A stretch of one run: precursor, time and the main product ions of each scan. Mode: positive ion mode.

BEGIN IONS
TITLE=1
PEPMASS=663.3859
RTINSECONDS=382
91.0588 59
133.0833 106
161.0965 50
163.0712 56
186.0700 51
189.1281 50
191.0496 57
204.1413 55
232.9524 50
283.1145 55
287.1571 49
291.1803 49
306.2053 52
319.1616 73
323.2862 52
345.1609 66
355.2135 60
359.7055 70
362.1419 66
364.4230 59
364.9242 50
365.1370 999
365.8515 64
366.1379 210
366.1900 55
367.1444 87
368.1596 58
370.1116 61
377.7159 50
381.1278 54
414.2430 69
427.1179 68
495.7433 60
543.3785 169
583.4470 170
634.2513 50
END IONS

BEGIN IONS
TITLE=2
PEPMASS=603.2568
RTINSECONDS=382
99.0550 40
115.0759 46
188.0905 48
199.7845 49
223.1539 49
261.1086 164
262.1140 103
280.1255 46
362.1296 49
365.1376 999
366.1391 296
366.1760 41
367.1440 66
409.3450 54
424.1017 44
431.7237 45
432.2060 41
566.2778 46
569.2482 44
570.2258 54
585.4041 52
END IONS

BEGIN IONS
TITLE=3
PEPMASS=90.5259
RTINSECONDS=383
79.0183 540
80.4906 260
88.0237 999
90.5245 238
END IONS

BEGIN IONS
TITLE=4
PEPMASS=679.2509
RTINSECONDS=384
319.1920 42
337.1049 345
338.1063 92
365.1358 999
366.1394 227
END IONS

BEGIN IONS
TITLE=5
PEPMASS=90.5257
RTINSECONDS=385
79.0162 999
79.5195 576
81.5213 486
82.5332 540
85.5221 387
88.0222 549
END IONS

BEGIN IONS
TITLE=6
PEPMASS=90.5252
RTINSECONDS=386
79.0190 571
88.0222 999
89.0044 119
END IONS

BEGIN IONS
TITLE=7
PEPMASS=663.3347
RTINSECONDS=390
99.1202 55
121.0988 55
124.9979 55
135.1154 55
173.1383 54
177.1096 128
184.0733 79
268.0556 70
287.1359 52
300.6808 55
313.2763 67
319.2294 85
320.2292 69
325.3194 55
353.1999 58
365.1360 999
365.2225 75
366.1388 287
366.2927 53
367.1390 85
379.1580 56
382.1371 58
385.1785 66
411.3119 67
483.3476 63
543.3849 190
545.3677 53
545.4003 67
573.4102 60
583.4357 76
584.6722 55
587.5312 54
630.9199 67
653.3336 63
661.4436 426
663.3363 599
END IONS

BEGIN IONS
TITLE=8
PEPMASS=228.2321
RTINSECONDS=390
88.0739 119
97.9912 123
105.0333 102
108.0893 86
111.1198 170
122.9260 168
127.1096 123
144.0640 177
144.9172 75
145.0057 98
145.9554 82
146.1933 75
149.0620 119
167.1427 137
170.9997 100
171.1193 158
181.9970 82
183.1468 121
185.1325 84
186.1076 130
195.1131 384
204.1211 130
207.1403 86
209.1539 112
209.1827 79
213.0914 144
216.1029 93
216.8225 84
219.1150 109
223.8580 130
228.2323 999
END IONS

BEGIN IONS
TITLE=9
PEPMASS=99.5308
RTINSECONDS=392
88.0204 540
93.8824 729
97.0299 999
END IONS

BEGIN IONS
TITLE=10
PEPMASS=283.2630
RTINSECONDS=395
95.0840 645
97.1005 567
99.1163 544
109.0989 533
111.0796 314
112.0882 359
115.0780 320
121.1026 314
129.0915 359
137.1290 348
139.1097 674
143.1044 629
149.1307 460
157.1265 320
159.1140 320
163.1481 415
169.1564 326
179.0800 370
179.1787 387
185.1534 500
191.2007 359
213.1829 544
223.2027 393
227.1993 337
233.9314 438
247.2438 679
249.2290 528
251.1600 326
260.0631 320
261.1126 410
265.2565 999
267.2329 471
268.1698 427
270.1628 342
280.7313 387
283.2591 511
END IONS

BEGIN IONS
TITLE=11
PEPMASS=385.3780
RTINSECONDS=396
96.0876 72
107.0809 75
125.0247 74
163.1520 69
207.1376 71
207.1777 77
213.0539 87
215.0435 89
227.1034 107
229.9557 104
233.0716 95
237.1474 81
245.0689 81
261.1736 92
282.2958 106
296.1750 81
324.2018 81
324.3253 999
325.3283 192
326.3289 66
335.1940 91
337.1735 100
338.3281 67
339.2210 78
349.1280 91
353.1852 71
354.1873 115
363.7399 75
367.1949 92
377.2444 80
379.2126 74
383.2225 83
385.3789 887
END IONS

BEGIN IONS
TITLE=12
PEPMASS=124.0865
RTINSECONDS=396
100.0329 191
124.0863 999
END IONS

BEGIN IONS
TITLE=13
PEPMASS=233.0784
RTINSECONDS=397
95.0827 159
105.0332 334
111.1200 148
122.1031 202
130.9968 156
157.0169 116
157.0966 30
158.0809 194
160.9930 118
161.0687 40
161.1293 162
163.0733 105
172.0979 385
172.1171 175
173.0784 32
175.0878 116
179.0030 127
179.1014 113
186.1133 154
187.1074 121
187.1264 54
189.0405 108
205.1225 40
209.0622 154
209.1456 137
212.1118 110
220.1200 86
233.0803 999
END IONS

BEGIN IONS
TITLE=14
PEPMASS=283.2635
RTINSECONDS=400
83.0525 548
95.0865 466
97.1009 755
99.1154 466
107.0878 407
109.0983 710
111.0826 488
121.1012 999
129.0875 392
135.1163 666
136.1203 444
139.1151 422
139.1502 511
139.8289 503
149.1337 792
153.1291 710
154.1328 407
157.1234 481
163.1483 451
167.1418 466
169.1641 592
171.1420 725
177.1676 488
185.1530 562
191.1775 400
198.0290 422
199.1665 459
200.1301 407
233.1687 474
245.0689 459
261.0644 422
265.2556 562
266.2541 444
267.1617 407
271.1931 666
281.2511 621
END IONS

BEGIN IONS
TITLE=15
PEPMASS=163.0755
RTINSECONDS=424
97.9873 76
105.0311 407
106.1447 36
112.8620 163
121.9668 62
140.9525 160
153.0239 166
163.0736 999
END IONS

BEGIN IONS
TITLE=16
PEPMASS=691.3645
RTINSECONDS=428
133.0899 113
140.0592 104
141.0870 84
163.1264 87
183.1145 92
221.1182 92
254.0953 104
273.1707 99
305.1376 84
337.1096 84
338.1156 112
340.2063 82
340.6722 87
343.6917 93
347.2614 109
359.2524 92
361.1920 99
363.1709 98
365.1353 159
373.2040 81
374.3006 141
377.0770 81
381.1387 90
394.2605 89
496.3003 103
499.3656 84
536.2684 103
558.3234 85
571.4178 112
572.4487 87
609.3683 98
611.4630 85
640.7206 95
673.6590 106
689.4367 120
691.3639 999
END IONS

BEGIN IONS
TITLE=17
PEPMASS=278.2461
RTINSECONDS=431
84.0228 248
95.0865 211
139.8735 85
149.0209 423
150.0211 180
150.0479 220
163.1468 140
165.0698 180
181.1238 288
197.1570 266
198.0877 283
205.0853 243
208.1489 220
218.0804 22
218.7944 194
219.1751 261
219.2005 171
223.0765 239
261.1125 153
263.1275 144
263.2404 211
266.2003 297
267.1938 310
278.2444 999
END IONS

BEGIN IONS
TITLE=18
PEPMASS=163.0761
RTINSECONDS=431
105.0326 664
106.0362 256
135.0854 204
135.1016 217
137.0707 352
140.9832 217
163.0728 999
END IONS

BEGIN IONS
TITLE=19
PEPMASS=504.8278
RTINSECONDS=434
85.1034 126
89.0577 130
97.0978 108
133.0912 295
144.0737 236
184.1115 121
191.1072 110
221.1383 308
229.2177 111
239.1387 125
276.1464 115
286.2143 117
330.2382 123
332.2920 119
339.7229 117
341.2344 115
350.2806 128
352.2654 128
356.2408 126
369.2627 111
384.2313 111
395.2235 223
395.7291 150
423.2093 111
427.3342 126
465.3336 152
493.3421 230
493.3781 139
493.8389 111
496.9079 134
500.7757 106
501.8366 106
502.3564 193
502.3706 180
502.8505 312
504.8283 999
END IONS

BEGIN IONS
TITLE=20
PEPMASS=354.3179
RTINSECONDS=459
87.0271 156
97.0437 112
100.0607 104
113.0787 190
124.0838 146
127.0894 114
131.0883 219
137.1079 151
172.1013 112
173.1383 112
175.1068 138
182.1875 166
190.0914 122
199.1804 127
215.1104 177
219.0297 117
227.1302 146
272.1564 151
284.1371 187
297.2467 107
299.1521 109
303.1613 135
313.2907 140
315.2925 112
316.2040 156
319.7244 138
320.2472 143
321.1908 130
331.3040 726
332.3062 143
335.2010 146
335.2921 122
338.3791 122
349.3187 140
352.3334 112
354.3181 999
END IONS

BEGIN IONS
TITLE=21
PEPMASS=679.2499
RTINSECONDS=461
89.0606 47
95.0846 48
115.1292 55
117.0959 65
119.0901 49
166.0958 66
186.0563 59
215.1251 54
224.0784 48
234.0865 48
237.0066 49
239.0926 46
244.0646 51
255.1776 53
279.2409 77
321.2694 63
335.1905 46
337.1090 529
338.1062 294
339.1119 51
364.3051 56
365.1375 999
365.2008 87
366.1426 326
367.1873 50
393.0754 48
410.2947 68
449.3144 47
480.7933 56
494.2877 58
509.3328 52
591.2920 88
603.4402 56
663.4549 50
676.4683 113
677.4656 80
END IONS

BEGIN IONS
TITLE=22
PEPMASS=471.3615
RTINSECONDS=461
86.0617 182
95.0865 157
105.0660 163
109.1060 210
111.0832 197
121.0989 142
125.0937 197
172.0962 182
175.0929 163
177.1113 148
177.1325 191
201.1504 166
217.1390 222
237.0617 170
255.0950 142
285.1894 176
289.1380 139
293.2057 182
302.2760 166
309.2796 358
313.2788 247
329.2763 182
357.1833 154
372.3140 139
392.3802 139
395.3197 210
412.1291 142
423.7821 157
442.9481 200
447.8195 151
451.3269 139
457.4041 145
468.7675 154
469.3181 262
469.3572 435
471.3636 999
END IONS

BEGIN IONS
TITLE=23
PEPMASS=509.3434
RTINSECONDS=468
85.1016 30
123.1136 30
155.0524 33
163.1012 36
167.0812 37
167.9381 35
197.0747 29
239.2094 38
239.2357 62
245.1511 29
253.1047 47
257.2480 118
271.1572 30
272.2452 41
281.2479 34
313.2662 37
322.3216 29
323.1717 34
331.2093 38
336.1558 36
365.3457 32
449.3402 54
465.3334 41
466.3462 74
466.5103 31
467.3506 38
469.3740 130
471.3438 46
471.3899 33
491.3924 44
492.3316 37
493.4119 97
494.4084 39
503.3195 31
507.3516 87
509.3427 999
END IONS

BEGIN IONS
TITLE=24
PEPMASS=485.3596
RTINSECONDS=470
105.0966 171
109.1005 295
115.1164 180
135.1178 160
138.1366 235
155.0524 160
157.0895 184
161.1326 298
170.0860 160
171.1143 165
189.1580 193
199.1498 175
201.1299 162
213.1157 268
214.1261 193
215.1281 178
220.2173 171
221.1402 238
223.0944 180
231.1225 165
235.1676 190
247.1712 226
254.0999 175
283.0881 180
313.2785 370
325.2552 180
413.0499 160
425.3374 268
426.3380 235
441.3303 262
444.3678 187
453.3439 214
469.3483 217
470.3617 262
483.3432 250
485.3544 999
END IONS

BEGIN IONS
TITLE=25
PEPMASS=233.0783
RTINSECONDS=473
87.0476 270
123.0782 208
130.0909 259
151.0407 309
160.0885 166
172.0956 486
173.0965 185
173.1149 270
175.1245 231
177.1694 201
179.1039 204
190.1091 212
204.1099 177
233.0782 999
END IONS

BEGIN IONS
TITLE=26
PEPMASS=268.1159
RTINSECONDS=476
87.0402 228
95.0866 254
98.9838 377
99.0808 175
101.0619 280
105.0294 188
123.0805 223
137.9661 188
152.0762 184
170.0160 219
172.0963 228
186.1121 999
187.8070 61
192.1063 530
193.1908 241
194.0734 421
208.0372 351
209.0824 188
210.2253 66
212.1379 145
215.1515 215
227.0975 145
229.1666 171
248.2759 215
249.1350 153
268.1134 661
END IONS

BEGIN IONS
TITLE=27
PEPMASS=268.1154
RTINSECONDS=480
87.0438 162
101.0623 223
109.1253 255
156.8748 234
172.0969 647
186.1104 539
186.1783 36
189.9956 201
196.1783 155
197.1653 158
208.1001 126
209.1109 180
209.1598 144
209.2087 36
211.2034 144
213.1002 144
241.1474 140
245.0594 97
249.1482 194
252.0113 230
268.1165 999
END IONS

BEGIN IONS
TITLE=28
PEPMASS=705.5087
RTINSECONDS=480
148.1204 90
155.1018 86
164.0802 93
173.1201 66
177.1747 86
223.1359 66
231.1027 77
241.1443 75
243.1026 67
250.0803 67
283.2017 71
284.2743 99
313.2202 67
313.2681 64
323.0678 67
338.1033 70
343.8947 73
353.2299 79
360.1841 72
362.2293 66
365.1337 839
366.1372 197
366.1820 68
368.3920 68
416.2318 82
423.3563 72
464.2754 82
465.3315 80
484.2607 84
545.3262 73
577.3976 76
685.4291 88
702.4193 92
702.5580 143
703.4761 119
705.5075 999
END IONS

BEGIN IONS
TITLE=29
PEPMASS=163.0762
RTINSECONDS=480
98.9145 421
105.0331 999
106.0321 500
120.0902 529
132.0821 637
148.0841 382
163.0734 519
END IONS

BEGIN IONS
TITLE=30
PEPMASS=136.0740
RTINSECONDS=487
95.0594 320
109.0777 274
116.0698 240
136.0765 999
END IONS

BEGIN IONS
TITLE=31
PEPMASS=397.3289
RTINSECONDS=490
80.9477 124
95.0476 151
95.0844 145
97.1016 122
118.9684 116
123.0847 130
123.1134 145
125.1290 177
131.0875 100
133.1043 222
168.0744 119
181.1262 122
199.1410 127
215.1306 116
215.1773 161
221.1561 143
243.1953 106
255.0970 145
287.2744 164
321.3081 100
327.2297 119
335.1717 119
341.8180 156
345.0641 122
350.4102 161
352.1169 132
354.1936 201
355.2914 156
374.1801 116
377.3249 135
378.2215 122
378.3413 148
378.3761 135
379.3242 108
395.4049 201
397.3296 999
END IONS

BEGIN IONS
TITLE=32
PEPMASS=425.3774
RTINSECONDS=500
109.0982 210
110.1035 251
114.0903 220
136.1225 272
147.1202 220
151.1138 196
152.0734 220
160.0883 217
160.9927 203
163.1441 207
173.1329 200
175.1110 220
187.0078 224
187.1559 214
188.1473 238
192.1803 200
199.0242 203
205.1952 444
215.1773 203
217.1943 200
218.2034 214
231.2066 307
269.1873 200
271.2397 286
296.0616 231
311.1227 217
312.2810 203
359.2039 338
377.2148 400
379.2091 220
379.2816 210
395.2355 234
407.3758 286
423.3243 999
423.4277 310
425.3838 548
END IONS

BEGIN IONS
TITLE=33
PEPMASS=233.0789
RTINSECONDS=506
87.0420 225
124.0816 134
125.9824 156
130.0824 214
147.0865 145
158.0822 218
172.0986 828
173.1017 164
190.9752 80
192.0895 185
192.1199 167
233.0795 999
END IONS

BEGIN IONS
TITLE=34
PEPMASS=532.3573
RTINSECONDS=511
80.0541 606
91.0587 472
111.1157 409
191.1236 378
201.1496 330
223.0884 338
233.1778 338
245.1280 354
254.0925 409
301.2191 346
305.1761 378
336.7574 464
337.0989 409
357.4162 441
365.1350 456
379.1544 338
395.1497 315
395.2129 315
396.2232 425
441.3343 449
461.0809 354
464.1641 330
494.3936 409
497.3821 315
516.4415 354
521.3690 370
521.8764 401
525.3215 330
529.3954 338
529.8719 779
529.9203 307
530.3870 480
532.3572 999
END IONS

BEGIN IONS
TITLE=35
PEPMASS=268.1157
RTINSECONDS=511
81.0696 152
83.0834 174
85.0989 130
87.0458 81
95.0808 225
101.0593 382
101.0778 71
109.1017 118
172.0970 536
182.8917 91
185.0815 115
186.1113 345
187.1134 95
187.1429 34
208.1005 83
210.1216 135
214.1321 98
226.1250 108
233.2297 86
249.1607 132
264.9371 61
268.1186 999
END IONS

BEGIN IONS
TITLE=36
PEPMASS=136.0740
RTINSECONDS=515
94.0638 229
108.0564 126
120.8454 20
136.0752 999
END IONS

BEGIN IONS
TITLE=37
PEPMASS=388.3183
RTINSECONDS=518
115.0716 270
121.0246 276
149.0200 219
149.0390 302
162.1328 260
163.0749 354
183.2063 375
185.1355 104
190.0917 245
200.8566 234
214.1553 260
233.0474 146
243.1214 234
245.9506 187
255.0570 323
268.1211 260
273.1416 156
277.1038 270
291.1463 239
309.2081 182
325.3306 302
328.3391 182
342.3117 411
342.9040 156
343.3164 224
347.2917 250
371.2216 276
386.2919 442
386.4365 78
388.3177 999
END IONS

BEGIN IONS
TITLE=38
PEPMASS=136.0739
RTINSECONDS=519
99.0986 128
136.0743 999
END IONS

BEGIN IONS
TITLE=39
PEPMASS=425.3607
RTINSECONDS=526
95.0847 100
109.1068 96
140.0665 174
163.1464 138
172.0990 80
180.9902 85
184.8975 93
190.8958 84
203.1795 89
205.0229 102
227.2205 91
228.1174 87
243.0843 82
259.2432 87
261.0582 96
267.1519 116
276.2325 87
279.1547 78
308.2859 93
331.1805 93
338.3321 87
345.1129 98
365.1372 102
365.3459 91
367.1723 104
379.2206 78
379.3716 107
383.3085 102
385.1897 142
395.2568 113
407.3767 78
408.3441 105
423.2068 80
423.3160 94
423.4371 191
425.3623 999
END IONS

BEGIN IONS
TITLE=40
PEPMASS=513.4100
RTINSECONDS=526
83.0199 67
90.9734 82
142.9413 110
173.0784 66
180.1407 63
183.1445 82
186.1077 63
201.0145 75
245.2372 52
254.1022 50
255.2190 52
263.2408 63
267.1519 67
268.1114 63
279.2577 54
281.1381 80
283.1569 96
297.2390 80
305.0618 52
316.8872 73
340.3061 54
344.1127 52
358.0107 65
374.2272 75
411.1048 67
441.2930 63
465.9525 65
470.3796 63
471.3542 49
472.3777 63
479.4823 77
510.4099 75
511.3340 54
511.4006 60
513.4132 999
END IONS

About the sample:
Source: Homo sapiens
MS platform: maXis (Bruker Daltonics maXis series)
Study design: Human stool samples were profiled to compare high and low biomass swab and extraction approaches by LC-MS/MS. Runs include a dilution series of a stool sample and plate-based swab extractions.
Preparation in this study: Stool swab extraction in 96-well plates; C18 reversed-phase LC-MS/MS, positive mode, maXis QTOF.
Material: human stool
Title: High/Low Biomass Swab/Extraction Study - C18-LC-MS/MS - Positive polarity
